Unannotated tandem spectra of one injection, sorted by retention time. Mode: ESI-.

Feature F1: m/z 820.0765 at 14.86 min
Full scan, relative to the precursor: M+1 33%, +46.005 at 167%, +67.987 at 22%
```
(65.0401 8)
(219.0526 26)
(219.0788 21)
(269.2518 12)
(820.0758 100)
```

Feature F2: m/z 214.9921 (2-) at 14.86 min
```
(50.6389 6)
(60.5976 6)
(73.0293 6)
(78.9179 5)
(95.8228 6)
(108.7785 6)
(122.3703 5)
(125.8724 62)
(128.9956 13)
(137.6755 7)
(147.0254 7)
(153.0918 9)
(153.1282 21)
(154.9469 11)
(157.8631 20)
(159.0417 7)
(166.9926 36)
(167.0069 6)
(171.1027 15)
(182.8599 81)
(186.9993 7)
(194.9877 60)
(195.0073 14)
(197.1176 12)
(197.8685 5)
(214.9941 100)
(218.9271 21)
```

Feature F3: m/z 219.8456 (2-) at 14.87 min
```
(60.5955 1)
(159.8932 1)
(160.8417 10)
(184.8767 1)
(201.8349 2)
(201.8803 1)
(202.8865 1)
(219.8455 100)
```

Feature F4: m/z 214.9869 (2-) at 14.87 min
```
(54.2620 8)
(59.0127 12)
(60.5939 16)
(94.2685 8)
(102.2394 9)
(116.9944 10)
(125.0966 9)
(125.8724 92)
(128.9949 22)
(148.2446 8)
(149.2297 9)
(153.1282 38)
(154.9466 14)
(157.8622 25)
(159.0421 15)
(162.2608 9)
(166.9922 57)
(167.0082 18)
(170.9445 13)
(171.1025 15)
(175.0010 9)
(177.4419 8)
(181.9751 8)
(182.8594 100)
(194.9869 91)
(195.0069 21)
(197.1184 28)
(219.0467 41)
```

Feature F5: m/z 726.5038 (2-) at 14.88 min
```
(152.9953 19)
(255.2336 10)
(277.2156 5)
(279.2335 42)
(280.2360 10)
(281.2491 100)
(282.2527 23)
(307.2621 4)
(415.2249 4)
(417.2414 5)
```

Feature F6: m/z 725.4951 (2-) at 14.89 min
```
(152.9953 23)
(255.2336 14)
(277.2180 12)
(279.2335 58)
(280.2371 12)
(281.2493 100)
(282.2527 16)
(415.2267 6)
(417.2395 4)
```

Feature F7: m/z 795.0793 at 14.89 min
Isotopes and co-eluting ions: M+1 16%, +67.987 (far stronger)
```
(60.9486 55)
(658.6473 22)
(701.7822 52)
(795.0856 100)
```

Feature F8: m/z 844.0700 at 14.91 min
```
(218.0793 100)
(222.2178 21)
(310.7667 22)
(453.8331 21)
(519.7667 23)
```

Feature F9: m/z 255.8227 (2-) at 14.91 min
```
(219.8455 100)
```

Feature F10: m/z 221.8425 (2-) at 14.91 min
```
(60.5992 1)
(99.9245 1)
(118.8987 1)
(121.0286 1)
(141.8676 1)
(162.8386 15)
(176.8365 8)
(176.9053 1)
(177.9133 1)
(186.8722 1)
(203.8319 3)
(203.8755 1)
(204.8830 2)
(218.8795 2)
(219.8453 1)
(221.8425 100)
```

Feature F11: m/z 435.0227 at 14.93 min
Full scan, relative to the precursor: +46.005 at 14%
```
(60.9506 1)
(152.9950 1)
(307.0015 1)
(327.0063 2)
(347.0131 2)
(367.0174 1)
(395.0085 1)
(415.0180 3)
(435.0234 100)
```

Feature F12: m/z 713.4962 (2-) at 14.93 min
```
(152.9954 26)
(253.2165 10)
(255.2333 50)
(256.2344 8)
(279.2339 34)
(280.2339 6)
(281.2493 100)
(282.2531 16)
(305.2463 8)
(391.2255 6)
```

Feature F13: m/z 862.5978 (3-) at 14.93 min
```
(243.5452 50)
(271.4508 47)
(302.5505 52)
(507.4917 53)
(640.9046 52)
(702.3956 84)
(1952.4122 55)
(2370.2273 100)
```

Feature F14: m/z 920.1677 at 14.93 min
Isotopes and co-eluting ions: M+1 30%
```
(281.8807 33)
(316.2694 32)
(709.5543 100)
(709.6840 38)
(920.1642 70)
```

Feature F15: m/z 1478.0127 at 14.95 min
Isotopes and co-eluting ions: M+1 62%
```
(152.9952 100)
(227.1241 10)
(255.2316 39)
(268.8960 11)
(277.2163 21)
(279.2341 93)
(281.2493 80)
(283.2623 25)
(305.2466 9)
(307.2632 23)
(415.2231 20)
(709.2001 30)
(726.6486 9)
(1168.5393 10)
(1380.3715 12)
```

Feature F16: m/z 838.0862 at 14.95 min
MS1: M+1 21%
```
(60.9519 38)
(60.9548 25)
(110.1059 18)
(175.8534 19)
(205.0842 20)
(420.3622 28)
(708.0156 46)
(708.1376 36)
(838.0759 100)
```

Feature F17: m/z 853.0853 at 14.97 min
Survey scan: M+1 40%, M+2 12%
```
(60.9490 29)
(213.0151 18)
(259.1526 10)
(301.7047 23)
(371.8118 13)
(379.6555 11)
(701.9285 18)
(853.0915 100)
```

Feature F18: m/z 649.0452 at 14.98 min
```
(54.9106 1)
(60.8915 1)
(60.9493 2)
(213.0141 3)
(253.8177 1)
(327.0068 2)
(347.0098 3)
(348.1524 1)
(367.0194 3)
(387.0214 2)
(434.0234 1)
(435.0226 18)
(521.0221 2)
(580.0477 1)
(629.0401 3)
(649.0460 100)
```

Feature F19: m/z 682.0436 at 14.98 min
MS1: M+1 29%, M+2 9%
```
(92.9946 4)
(143.0108 20)
(213.0144 37)
(239.0113 6)
(453.0339 100)
(650.0535 10)
(682.0439 51)
```

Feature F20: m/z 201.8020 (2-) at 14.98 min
```
(164.8357 100)
(166.8327 32)
(201.8019 86)
```

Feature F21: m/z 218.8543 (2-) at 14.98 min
```
(54.3784 11)
(58.3795 9)
(60.5979 20)
(65.5470 8)
(65.8302 9)
(78.5809 9)
(104.9269 12)
(132.9904 12)
(142.8976 12)
(143.8990 11)
(154.7873 10)
(154.9933 13)
(158.8936 24)
(160.8415 100)
(170.9872 17)
(172.8837 11)
(174.9898 48)
(178.9937 44)
(179.0100 11)
(184.8772 12)
(190.9935 29)
(198.9822 32)
(199.0003 55)
(201.8357 35)
(202.8875 9)
(237.6347 9)
```

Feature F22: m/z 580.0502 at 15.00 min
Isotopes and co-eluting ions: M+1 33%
```
(60.9541 1)
(144.0755 1)
(347.0275 1)
(367.0354 9)
(491.0463 1)
(559.0363 2)
(560.0438 2)
(580.0502 100)
```

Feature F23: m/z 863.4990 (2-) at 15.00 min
```
(60.9446 99)
(79.7702 40)
(239.8134 38)
(469.3799 42)
(590.9902 42)
(702.0724 100)
(856.1125 61)
```

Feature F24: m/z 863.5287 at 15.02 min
```
(60.9531 100)
(114.0728 38)
(213.0136 54)
(301.7051 77)
(435.0163 51)
(517.1306 43)
(701.7783 84)
(786.8293 44)
```

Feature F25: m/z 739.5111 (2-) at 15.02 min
```
(152.9950 35)
(215.1796 9)
(215.2046 53)
(255.2314 14)
(277.2160 8)
(279.2336 69)
(280.2346 14)
(281.2491 100)
(282.2525 22)
(283.2623 8)
(305.2473 12)
(307.2657 27)
(308.2659 8)
(309.2798 28)
(415.2256 9)
(684.9930 6)
(851.5106 4)
```

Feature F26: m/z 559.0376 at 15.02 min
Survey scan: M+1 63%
```
(215.1707 3)
(215.1964 13)
(490.0518 1)
(519.0287 1)
(539.0273 3)
(559.0358 100)
```

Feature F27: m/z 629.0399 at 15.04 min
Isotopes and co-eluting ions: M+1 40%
```
(60.9474 1)
(60.9507 1)
(176.8998 1)
(201.9785 1)
(231.1141 1)
(240.8779 1)
(301.7099 1)
(416.0276 1)
(450.1335 1)
(481.0097 1)
(501.0149 1)
(540.0468 1)
(560.0439 1)
(578.0351 1)
(609.0266 2)
(629.0396 100)
```

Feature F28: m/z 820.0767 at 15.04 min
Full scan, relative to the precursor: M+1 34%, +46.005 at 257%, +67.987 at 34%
```
(60.9463 37)
(170.0222 16)
(258.7514 13)
(301.7037 50)
(702.8602 17)
(702.9863 16)
(820.0820 100)
```

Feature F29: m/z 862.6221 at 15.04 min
```
(99.0014 22)
(144.8743 25)
(213.0150 47)
(219.0681 100)
(282.6889 22)
(570.1674 24)
```

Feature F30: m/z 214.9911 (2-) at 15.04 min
```
(50.2960 5)
(54.0216 6)
(58.2291 6)
(60.5949 11)
(94.4534 6)
(99.9517 7)
(101.9695 6)
(116.9951 12)
(122.1438 6)
(125.8723 59)
(128.9949 19)
(153.1280 10)
(154.9468 6)
(157.8632 16)
(164.9946 9)
(166.9925 31)
(171.1021 15)
(175.0009 7)
(182.8594 57)
(194.9881 60)
(195.0064 15)
(195.0630 6)
(197.1180 14)
(214.9935 100)
(219.0647 28)
```

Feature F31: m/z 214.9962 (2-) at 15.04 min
```
(60.5940 12)
(94.5662 7)
(116.9951 10)
(117.1192 6)
(125.0965 7)
(125.8724 75)
(126.8802 8)
(128.9952 16)
(148.4405 6)
(153.1280 16)
(154.9465 8)
(157.8625 18)
(159.0421 9)
(166.9927 33)
(167.0107 9)
(170.1621 8)
(182.8594 68)
(194.9877 61)
(195.0063 12)
(197.1183 12)
(214.9940 100)
(219.0541 30)
```

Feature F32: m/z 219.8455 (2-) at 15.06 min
```
(60.9477 1)
(129.8666 1)
(143.8980 1)
(159.8927 1)
(160.8416 9)
(166.8663 1)
(184.8758 1)
(201.8347 3)
(201.8797 1)
(202.8872 2)
(219.8455 100)
(237.8563 1)
```

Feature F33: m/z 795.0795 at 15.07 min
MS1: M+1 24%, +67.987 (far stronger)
```
(60.9493 50)
(293.2128 18)
(301.7060 69)
(414.4313 21)
(703.3309 38)
(795.0786 100)
```

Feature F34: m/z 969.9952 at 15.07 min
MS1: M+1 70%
```
(101.1213 25)
(360.2187 25)
(703.3148 69)
(779.5563 24)
(969.9944 100)
```

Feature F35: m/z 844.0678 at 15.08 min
```
(71.0939 14)
(121.1460 16)
(139.1149 18)
(165.9460 16)
(218.1131 100)
(251.9088 18)
(287.3174 15)
(303.8564 21)
(618.8107 18)
(725.9207 22)
(733.6373 17)
```

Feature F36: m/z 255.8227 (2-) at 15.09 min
```
(219.8455 100)
```

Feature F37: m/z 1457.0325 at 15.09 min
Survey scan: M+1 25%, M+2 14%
```
(152.9952 53)
(169.9950 10)
(218.1940 9)
(255.2316 24)
(279.2320 18)
(281.2497 100)
(282.2518 30)
(333.2628 11)
(384.0991 9)
(417.2421 14)
(582.5840 10)
(701.7729 16)
(852.1042 10)
```

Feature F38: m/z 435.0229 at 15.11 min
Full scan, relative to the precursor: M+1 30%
```
(152.9948 1)
(218.0602 1)
(218.0873 1)
(306.9992 1)
(327.0055 3)
(347.0124 2)
(367.0166 1)
(374.9947 1)
(395.0067 1)
(415.0205 3)
(435.0233 100)
```

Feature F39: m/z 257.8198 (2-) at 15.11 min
```
(219.8455 45)
(221.8424 100)
```

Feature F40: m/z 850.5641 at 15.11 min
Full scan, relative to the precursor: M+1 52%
```
(60.9487 100)
(78.9581 37)
(228.8062 32)
(255.2332 63)
(301.7094 68)
(396.2138 36)
(486.9706 33)
(539.1077 35)
(702.7909 70)
```

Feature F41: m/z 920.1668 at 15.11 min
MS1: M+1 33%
```
(68.8836 27)
(248.2075 31)
(301.7109 51)
(708.7718 99)
(920.1627 100)
```

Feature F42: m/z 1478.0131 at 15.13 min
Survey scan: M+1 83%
```
(121.0584 7)
(152.9953 95)
(255.2308 33)
(277.2171 20)
(279.2338 89)
(281.2495 100)
(283.2612 27)
(305.2473 14)
(307.2626 12)
(309.2792 11)
(415.2237 24)
(417.2389 10)
(419.2496 8)
(640.8352 9)
(700.2908 9)
(708.1136 27)
(832.7467 8)
```

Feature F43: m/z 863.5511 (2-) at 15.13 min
```
(60.9489 100)
(64.5684 31)
(89.8178 39)
(170.0041 42)
(213.0161 66)
(393.6782 40)
(593.3589 42)
(628.8638 46)
(702.1155 76)
(874.8740 44)
```

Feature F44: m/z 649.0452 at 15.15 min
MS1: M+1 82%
```
(60.9490 3)
(67.0034 1)
(71.0233 1)
(123.9095 1)
(139.0904 1)
(213.0152 3)
(347.0134 2)
(367.0156 1)
(387.0251 2)
(435.0226 18)
(435.0842 2)
(521.0229 1)
(541.0323 1)
(580.0492 3)
(629.0411 3)
(649.0459 100)
```

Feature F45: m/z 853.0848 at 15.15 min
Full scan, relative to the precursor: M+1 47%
```
(60.9463 10)
(60.9495 22)
(63.0255 8)
(66.9881 9)
(98.9625 7)
(213.0149 13)
(439.0599 9)
(853.0902 100)
```

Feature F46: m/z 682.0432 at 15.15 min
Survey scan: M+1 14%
```
(143.0109 19)
(213.0143 38)
(229.0097 5)
(239.0112 6)
(453.0336 100)
(650.0525 11)
(682.0444 49)
```

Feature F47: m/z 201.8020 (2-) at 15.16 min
```
(159.8931 4)
(164.8356 100)
(166.8327 31)
(201.8019 83)
```

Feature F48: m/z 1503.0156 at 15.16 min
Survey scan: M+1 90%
```
(105.5165 26)
(152.9955 60)
(279.2317 49)
(280.2358 30)
(281.2466 76)
(282.2513 32)
(301.6526 58)
(325.6759 30)
(388.6742 27)
(540.8463 33)
(709.5637 100)
(1459.9055 46)
```

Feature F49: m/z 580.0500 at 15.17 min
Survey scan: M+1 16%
```
(60.9514 1)
(60.9547 1)
(274.0229 1)
(301.7091 2)
(307.1577 1)
(367.0348 9)
(452.0277 1)
(471.0346 1)
(487.1435 1)
(491.0475 2)
(559.0403 2)
(560.0439 2)
(580.0503 100)
```

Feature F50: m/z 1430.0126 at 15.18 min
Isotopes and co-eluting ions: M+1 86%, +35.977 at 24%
```
(152.9953 66)
(255.2335 100)
(256.2343 10)
(279.2318 11)
(281.2490 85)
(307.2646 9)
(391.2231 23)
(417.2397 13)
(510.3642 7)
(673.4884 8)
(699.4969 17)
(714.9446 9)
(993.5344 8)
```

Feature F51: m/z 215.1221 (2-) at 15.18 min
```
(51.0245 9)
(60.9470 14)
(60.9501 14)
(73.0528 8)
(83.0821 8)
(84.0316 8)
(111.0802 9)
(116.9955 10)
(125.8725 100)
(126.8807 9)
(128.9947 21)
(153.1283 21)
(154.9461 10)
(154.9966 9)
(157.8626 28)
(159.0423 17)
(166.9923 38)
(170.9428 8)
(171.1009 13)
(182.8589 69)
(184.5473 9)
(188.4764 8)
(194.9871 62)
(195.0052 15)
(197.1186 18)
```

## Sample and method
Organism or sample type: Danio rerio
Acquired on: Thermo Q Exactive HF-X Orbitrap
Sample: genotype: wild type; time: 4 weeks; material: muscle; method: reversed phase C18, positive/negative switching, lipidomics; chromatography: Reversed phase; ACQUITY UPLC BEH C18 (100 x 2.1mm,1.7um)
Study: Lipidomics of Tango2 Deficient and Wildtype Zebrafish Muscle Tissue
